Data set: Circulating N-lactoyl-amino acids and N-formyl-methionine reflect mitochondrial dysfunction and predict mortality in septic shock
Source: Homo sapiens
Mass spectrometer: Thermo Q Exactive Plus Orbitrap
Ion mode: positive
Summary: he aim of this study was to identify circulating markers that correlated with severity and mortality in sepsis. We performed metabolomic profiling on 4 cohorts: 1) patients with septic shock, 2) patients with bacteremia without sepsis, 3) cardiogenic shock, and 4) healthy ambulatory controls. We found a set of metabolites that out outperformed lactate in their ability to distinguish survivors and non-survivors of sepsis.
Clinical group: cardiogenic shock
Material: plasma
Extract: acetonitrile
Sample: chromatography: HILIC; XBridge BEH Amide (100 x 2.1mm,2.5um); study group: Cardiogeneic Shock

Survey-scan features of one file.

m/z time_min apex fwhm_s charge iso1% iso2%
682.872 3.16 2.0e5 7 - - -
72.264 3.18 9.0e5 13 - - -
257.113 3.18 5.3e5 10 - - -
765.332 3.18 5.2e5 12 - - -
696.898 3.18 3.9e5 16 2 68 -
597.855 3.18 3.5e5 13 2 62 -
686.406 3.18 2.3e5 13 2 84 -
113.034 3.18 2.2e5 5 - - -
620.871 3.18 1.3e5 12 - - -
114.105 3.20 8.0e5 7 - - -
74.766 3.20 5.3e5 13 - - -
718.912 3.20 4.6e5 9 2 66 -
86.071 3.20 4.2e5 5 - - -
158.117 3.20 3.9e5 3 - - -
479.202 3.20 3.5e5 20 - - -
740.924 3.20 3.2e5 6 - - -
177.074 3.20 2.8e5 6 - - -
79.713 3.20 1.9e5 16 - - -
72.376 3.20 1.7e5 6 - - -
332.243 3.22 1.1e6 12 - - -
74.710 3.22 8.7e5 15 - - -
77.156 3.22 8.6e5 12 - - -
172.119 3.22 8.2e5 14 - - -
720.926 3.22 8.0e5 8 2 47 -
698.410 3.22 7.0e5 8 2 78 -
79.602 3.22 6.3e5 8 - - -
77.212 3.22 5.5e5 10 - - -
82.048 3.22 4.5e5 6 - - -
370.171 3.22 4.3e5 8 - - -
619.866 3.22 4.1e5 6 2 51 -
463.618 3.22 2.9e5 13 - - -
77.268 3.22 2.4e5 12 - - -
664.398 3.22 2.2e5 14 - - -
692.405 3.22 2.0e5 14 - - -
74.822 3.22 2.0e5 16 - - -
72.263 3.22 1.9e5 15 - - -
472.282 3.22 1.8e5 12 - - -
72.319 3.22 1.8e5 8 - - -
265.081 3.22 1.6e5 5 - - -
307.065 3.24 1.1e6 10 - - -
477.958 3.24 7.7e5 15 3 46 -
641.883 3.24 5.9e5 6 2 75 -
521.984 3.24 5.0e5 16 - - -
194.006 3.24 3.8e5 10 - - -
766.336 3.24 2.8e5 9 - - -
84.549 3.24 2.2e5 9 - - -
227.013 3.24 1.7e5 7 - - -
302.196 3.24 1.6e5 10 - - -
208.133 3.24 1.6e5 9 - - -
422.121 3.24 1.6e5 7 - - -
99.055 3.24 1.4e5 8 - - -
492.634 3.26 9.4e5 12 3 59 -
86.071 3.26 6.4e5 10 - - -
420.124 3.26 5.6e5 8 - - -
248.064 3.26 4.4e5 7 - - -
514.322 3.26 4.4e5 8 - - -
676.396 3.26 4.0e5 9 2 63 -
155.092 3.26 3.9e5 12 - - -
528.998 3.26 3.7e5 17 - - -
361.123 3.26 3.7e5 8 - - -
77.155 3.26 2.2e5 14 - - -
763.440 3.26 2.2e5 14 - - -
730.436 3.26 2.1e5 12 - - -
186.069 3.26 2.1e5 9 - - -
104.107 3.26 1.9e5 14 - - -
455.286 3.26 1.5e5 12 - - -
540.992 3.26 1.5e5 14 - - -
513.988 3.28 1.2e6 17 - - -
112.050 3.28 1.0e6 14 - - -
720.424 3.28 9.3e5 8 1 41 -
830.489 3.28 8.0e5 10 2 107 -
507.643 3.28 6.8e5 15 - - -
79.602 3.28 5.9e5 8 - - -
696.426 3.28 5.8e5 12 - - -
79.658 3.28 5.2e5 15 - - -
99.043 3.28 4.8e5 12 - - -
102.066 3.28 4.3e5 15 - - -
82.048 3.28 4.2e5 13 - - -
309.062 3.28 3.9e5 9 - - -
874.515 3.28 3.8e5 6 - - -
82.104 3.28 3.6e5 8 - - -
448.607 3.28 3.3e5 15 - - -
536.995 3.28 3.2e5 15 - - -
84.494 3.28 2.9e5 8 - - -
663.892 3.28 2.9e5 15 - - -
86.995 3.28 2.1e5 8 - - -
708.925 3.28 1.8e5 8 - - -
82.159 3.28 1.3e5 15 - - -
852.502 3.30 6.6e5 8 2 115 -
463.283 3.30 5.7e5 13 - - -
558.348 3.30 3.7e5 8 - - -
507.978 3.30 2.8e5 8 - - -
486.956 3.30 2.7e5 14 - - -
79.657 3.30 1.4e5 12 - - -
522.319 3.32 3.5e5 21 3 77 -
279.131 3.34 3.6e5 7 - - -
86.940 3.34 3.2e5 13 - - -
84.494 3.34 3.1e5 9 - - -
537.329 3.34 2.8e5 10 - - -
685.907 3.34 2.7e5 7 - - -
114.085 3.36 8.3e5 10 - - -
370.208 3.36 6.7e5 10 - - -
784.950 3.36 3.1e5 6 - - -
80.948 3.36 3.1e5 18 - - -
82.104 3.36 2.9e5 8 - - -
425.188 3.36 2.9e5 6 - - -
153.040 3.36 2.6e5 6 - - -
84.550 3.36 2.5e5 8 - - -
850.989 3.36 1.5e5 6 - - -
516.643 3.36 1.1e5 11 - - -
507.309 3.38 6.4e5 17 - - -
356.192 3.38 5.5e5 8 - - -
536.660 3.38 4.7e5 6 - - -
74.710 3.38 3.3e5 6 - - -
762.938 3.38 3.0e5 14 - - -
674.885 3.38 2.4e5 5 - - -
285.083 3.38 2.3e5 13 - - -
719.412 3.38 2.0e5 7 - - -
566.345 3.38 1.5e5 6 - - -
454.952 3.38 1.4e5 8 - - -
601.706 3.40 9.9e5 19 - - -
272.185 3.40 7.2e5 9 1 16 -
330.227 3.40 4.0e5 24 - - -
493.301 3.40 2.6e5 6 - - -
585.017 3.40 1.8e5 7 - - -
499.646 3.40 1.7e5 8 - - -
641.884 3.40 1.5e5 7 - - -
697.400 3.40 1.5e5 7 - - -
555.667 3.40 1.4e5 9 - - -
89.441 3.40 1.3e5 11 - - -
872.533 3.40 1.3e5 14 - - -
870.525 3.42 9.6e5 20 2 96 -
142.086 3.42 6.5e5 11 - - -
180.088 3.42 4.5e5 8 - - -
287.139 3.42 2.7e5 9 - - -
211.071 3.42 2.2e5 8 - - -
269.074 3.42 1.7e5 7 - - -
828.976 3.42 1.0e5 6 - - -
570.342 3.42 9.2e4 13 - - -
616.047 3.44 1.1e6 20 - - -
892.538 3.44 5.9e5 20 1 51 -
229.082 3.44 5.3e5 8 - - -
133.049 3.44 3.1e5 8 - - -
156.077 3.44 2.6e5 7 - - -
157.061 3.44 2.5e5 7 - - -
220.136 3.44 1.9e5 6 - - -
580.686 3.44 1.5e5 8 - - -
585.270 3.44 1.3e5 8 - - -
707.921 3.44 1.2e5 7 - - -
248.128 3.44 8.5e4 7 - - -
480.205 3.44 6.8e4 23 - - -
152.057 3.44 6.1e4 5 - - -
100.112 3.46 7.9e5 6 - - -
914.552 3.46 3.7e5 20 2 70 -
160.133 3.46 3.4e5 10 - - -
181.060 3.46 3.1e5 10 - - -
282.160 3.46 1.9e5 11 - - -
97.028 3.46 1.8e5 7 - - -
114.127 3.46 1.8e5 8 - - -
566.010 3.46 1.5e5 8 - - -
479.228 3.46 9.0e4 10 - - -
614.368 3.46 8.9e4 14 - - -
201.087 3.46 8.5e4 5 - - -
600.027 3.46 8.4e4 11 - - -
251.102 3.46 8.4e4 6 - - -
139.050 3.48 4.2e5 8 - - -
602.040 3.48 3.6e5 12 - - -
174.149 3.48 3.0e5 8 - - -
587.699 3.48 1.9e5 14 - - -
159.051 3.48 1.7e5 8 - - -
111.055 3.48 1.4e5 13 - - -
602.374 3.48 1.3e5 12 - - -
278.069 3.48 1.0e5 7 - - -
127.087 3.48 7.7e4 37 - - -
780.457 3.48 6.3e4 7 - - -
630.388 3.50 6.1e5 22 3 91 -
893.040 3.50 5.0e5 21 - - -
125.163 3.50 3.2e5 5 - - -
176.128 3.50 2.1e5 5 - - -
259.092 3.50 1.9e5 7 - - -
188.092 3.50 7.2e4 24 - - -
233.128 3.50 7.1e4 7 - - -
177.066 3.50 6.8e4 41 - - -
477.550 3.50 6.4e4 10 - - -
615.712 3.52 9.9e5 20 1 29 -
645.063 3.52 4.7e5 19 3 77 -
224.128 3.52 2.3e5 12 - - -
122.023 3.52 1.5e5 6 - - -
675.083 3.52 1.1e5 23 - - -
665.244 3.52 1.1e5 6 - - -
206.102 3.52 1.0e5 7 - - -
937.569 3.52 9.3e4 20 - - -
315.133 3.52 7.8e4 23 - - -
140.034 3.52 5.8e4 7 - - -
603.292 3.54 5.6e5 5 1 32 -
616.381 3.54 5.4e5 22 - - -
621.302 3.54 4.2e5 5 1 24 -
377.145 3.54 1.7e5 8 - - -
937.067 3.54 1.7e5 22 - - -
915.555 3.54 1.4e5 20 2 58 -
638.329 3.54 1.3e5 11 - - -
361.273 3.54 1.3e5 8 - - -
143.081 3.54 1.0e5 13 - - -
660.742 3.54 6.6e4 23 - - -
658.394 3.54 6.5e4 6 - - -
154.072 3.56 6.4e5 10 - - -
258.170 3.56 5.9e5 11 1 12 -
133.032 3.56 4.3e5 10 - - -
645.732 3.56 2.4e5 24 - - -
102.128 3.56 1.6e5 6 - - -
103.021 3.56 8.3e4 6 - - -
416.316 3.56 7.3e4 6 - - -
614.703 3.56 6.1e4 11 - - -
150.112 3.58 9.0e5 7 - - -
126.066 3.58 7.9e5 7 - - -
298.114 3.58 4.7e5 8 1 11 -
206.045 3.58 1.4e5 11 - - -
958.579 3.58 1.3e5 18 2 90 -
285.026 3.58 1.1e5 8 - - -
584.258 3.58 9.3e4 7 - - -
597.303 3.58 8.9e4 6 - - -
182.052 3.58 8.5e4 6 - - -
115.021 3.58 6.9e4 10 - - -
589.301 3.60 9.0e5 7 1 31 -
303.170 3.60 6.8e5 8 1 20 -
485.267 3.60 3.5e5 5 - - -
507.046 3.60 3.1e5 7 - - -
158.117 3.60 2.5e5 8 - - -
81.033 3.60 2.1e5 13 - - -
579.292 3.60 1.6e5 5 - - -
207.049 3.60 1.2e5 8 - - -
646.066 3.60 1.0e5 17 - - -
488.557 3.60 9.9e4 13 - - -
244.093 3.60 9.8e4 6 - - -
521.325 3.60 9.5e4 10 - - -
509.043 3.60 8.6e4 5 - - -
510.319 3.60 7.5e4 18 - - -
587.287 3.60 7.3e4 6 - - -
182.067 3.62 8.9e5 8 - - -
389.056 3.62 3.0e5 19 - - -
91.054 3.62 2.9e5 16 - - -
197.128 3.62 2.3e5 10 - - -
169.133 3.62 1.9e5 6 - - -
184.118 3.62 9.3e4 7 - - -
617.049 3.62 8.3e4 11 - - -
447.050 3.62 7.3e4 14 - - -
254.102 3.62 6.8e4 6 - - -
158.081 3.62 6.0e4 11 - - -
167.091 3.64 5.2e5 10 - - -
458.347 3.64 4.8e5 5 - - -
100.112 3.64 4.7e5 7 - - -
225.123 3.64 4.3e5 6 - - -
449.337 3.64 3.8e5 6 - - -
454.293 3.64 3.5e5 5 - - -
659.738 3.64 2.6e5 22 3 111 -
509.334 3.64 2.5e5 5 - - -
495.062 3.64 1.9e5 20 - - -
259.103 3.64 1.9e5 10 - - -
219.076 3.64 1.8e5 6 - - -
553.058 3.64 1.7e5 19 - - -
551.061 3.64 1.7e5 12 - - -
472.171 3.64 1.5e5 6 - - -
550.061 3.64 1.4e5 8 - - -
397.044 3.64 1.4e5 16 - - -
339.047 3.64 1.2e5 16 - - -
658.065 3.64 1.2e5 20 - - -
488.306 3.64 9.6e4 19 - - -
142.061 3.64 9.1e4 35 - - -
285.005 3.64 8.7e4 8 - - -
445.053 3.64 8.0e4 13 - - -
448.050 3.66 8.5e5 22 - - -
226.107 3.66 8.0e5 7 1 12 -
499.056 3.66 7.5e5 23 - - -
342.044 3.66 7.4e5 18 - - -
147.065 3.66 6.7e5 12 - - -
501.053 3.66 5.8e5 23 - - -
518.112 3.66 5.5e5 6 1 26 28
464.191 3.66 4.6e5 8 1 27 -
478.197 3.66 4.5e5 8 - - -
450.047 3.66 3.3e5 17 - - -
503.050 3.66 3.0e5 17 - - -
111.044 3.66 2.8e5 12 - - -
301.139 3.66 2.3e5 10 - - -
721.054 3.66 2.2e5 18 - - -
83.049 3.66 2.1e5 12 - - -
335.160 3.66 1.8e5 18 - - -
936.565 3.66 1.8e5 24 - - -
244.131 3.66 1.5e5 7 - - -
145.032 3.66 1.5e5 14 - - -
79.228 3.66 1.4e5 17 - - -
674.749 3.66 1.3e5 24 - - -
102.055 3.66 1.1e5 24 - - -
107.049 3.66 1.1e5 8 - - -
148.043 3.66 1.1e5 5 - - -
79.006 3.66 1.1e5 16 - - -
79.450 3.66 1.0e5 17 - - -
283.007 3.66 1.0e5 10 - - -
97.065 3.66 9.9e4 18 - - -
556.053 3.66 9.3e4 16 - - -
505.047 3.66 9.1e4 16 - - -
141.999 3.66 8.8e4 8 - - -
452.044 3.66 8.8e4 17 - - -
301.154 3.66 8.7e4 41 - - -
630.420 3.66 8.6e4 6 - - -
662.059 3.66 8.4e4 12 - - -
656.068 3.66 8.3e4 12 - - -
164.092 3.66 6.0e4 14 - - -
532.332 3.66 5.9e4 8 - - -
247.108 3.68 1.0e6 6 1 12 -
147.076 3.68 1.0e6 6 - - -
319.165 3.68 7.5e5 7 1 16 -
391.053 3.68 7.1e5 18 - - -
177.043 3.68 7.0e5 18 - - -
179.040 3.68 6.7e5 20 - - -
393.050 3.68 6.7e5 19 - - -
285.047 3.68 6.0e5 18 - - -
136.076 3.68 5.7e5 6 - - -
497.059 3.68 5.5e5 19 - - -
332.243 3.68 5.5e5 8 1 20 -
442.059 3.68 4.7e5 19 - - -
266.115 3.68 4.0e5 6 - - -
395.047 3.68 4.0e5 19 - - -
287.044 3.68 3.7e5 18 - - -
129.055 3.68 3.7e5 11 - - -
283.050 3.68 3.5e5 17 - - -
83.060 3.68 3.1e5 16 - - -
707.075 3.68 3.1e5 22 - - -
171.076 3.68 2.9e5 7 - - -
212.092 3.68 2.5e5 11 - - -
181.037 3.68 2.4e5 18 - - -
150.055 3.68 2.3e5 7 - - -
554.056 3.68 2.3e5 8 - - -
552.059 3.68 2.0e5 19 - - -
378.177 3.68 2.0e5 11 - - -
344.041 3.68 1.9e5 18 - - -
412.305 3.68 1.8e5 6 - - -
101.071 3.68 1.8e5 11 - - -
304.129 3.68 1.6e5 5 - - -
134.060 3.68 1.4e5 7 - - -
232.043 3.68 1.3e5 19 - - -
605.061 3.68 1.3e5 20 - - -
689.089 3.68 1.1e5 23 3 71 -
607.058 3.68 1.1e5 19 - - -
316.095 3.68 1.1e5 5 - - -
281.065 3.68 7.9e4 6 - - -
609.056 3.68 7.6e4 13 - - -
341.044 3.68 7.2e4 13 - - -
603.064 3.68 6.7e4 13 - - -
383.330 3.68 6.4e4 8 - - -
79.672 3.68 5.9e4 8 - - -
649.322 3.70 9.7e5 10 1 37 13
313.085 3.70 7.7e5 6 - - -
593.333 3.70 7.2e5 7 1 36 16
207.113 3.70 2.5e5 10 - - -
126.022 3.70 2.1e5 6 - - -
198.043 3.70 2.0e5 6 - - -
166.086 3.70 1.8e5 8 - - -
184.097 3.70 1.8e5 6 - - -
224.091 3.70 1.7e5 5 - - -
128.045 3.70 1.7e5 16 - - -
319.129 3.70 1.7e5 6 - - -
167.107 3.70 1.3e5 7 - - -
289.041 3.70 1.1e5 22 - - -
230.046 3.70 1.1e5 23 - - -
127.050 3.70 1.1e5 13 - - -
309.144 3.70 1.1e5 8 - - -
113.107 3.70 1.0e5 5 - - -
199.144 3.70 9.2e4 10 - - -
120.011 3.70 8.6e4 20 - - -
704.099 3.70 8.6e4 18 3 67 -
596.249 3.70 7.9e4 5 - - -
149.081 3.70 7.1e4 11 - - -
980.591 3.70 7.0e4 19 2 111 -
168.032 3.70 6.7e4 11 - - -
190.097 3.70 6.5e4 7 - - -
120.081 3.70 6.3e4 6 - - -
196.097 3.70 6.3e4 11 - - -
88.063 3.70 5.9e4 13 - - -
240.102 3.72 9.4e5 8 1 16 -
170.117 3.72 7.5e5 5 - - -
236.095 3.72 6.2e5 5 - - -
157.061 3.72 5.5e5 5 - - -
190.107 3.72 4.7e5 6 - - -
301.118 3.72 3.9e5 14 1 18 -
137.071 3.72 3.8e5 36 - - -
188.128 3.72 3.0e5 6 - - -
157.086 3.72 2.1e5 6 - - -
172.097 3.72 2.0e5 6 - - -
168.065 3.72 2.0e5 7 - - -
142.123 3.72 1.8e5 6 - - -
160.097 3.72 1.5e5 6 - - -
88.087 3.72 1.3e5 5 - - -
221.153 3.72 1.2e5 5 - - -
272.185 3.72 1.1e5 11 - - -
146.081 3.72 1.0e5 6 - - -
76.039 3.72 9.0e4 14 - - -
294.135 3.72 9.0e4 5 - - -
217.107 3.72 8.7e4 13 - - -
198.062 3.72 8.0e4 6 - - -
185.117 3.72 7.3e4 6 - - -
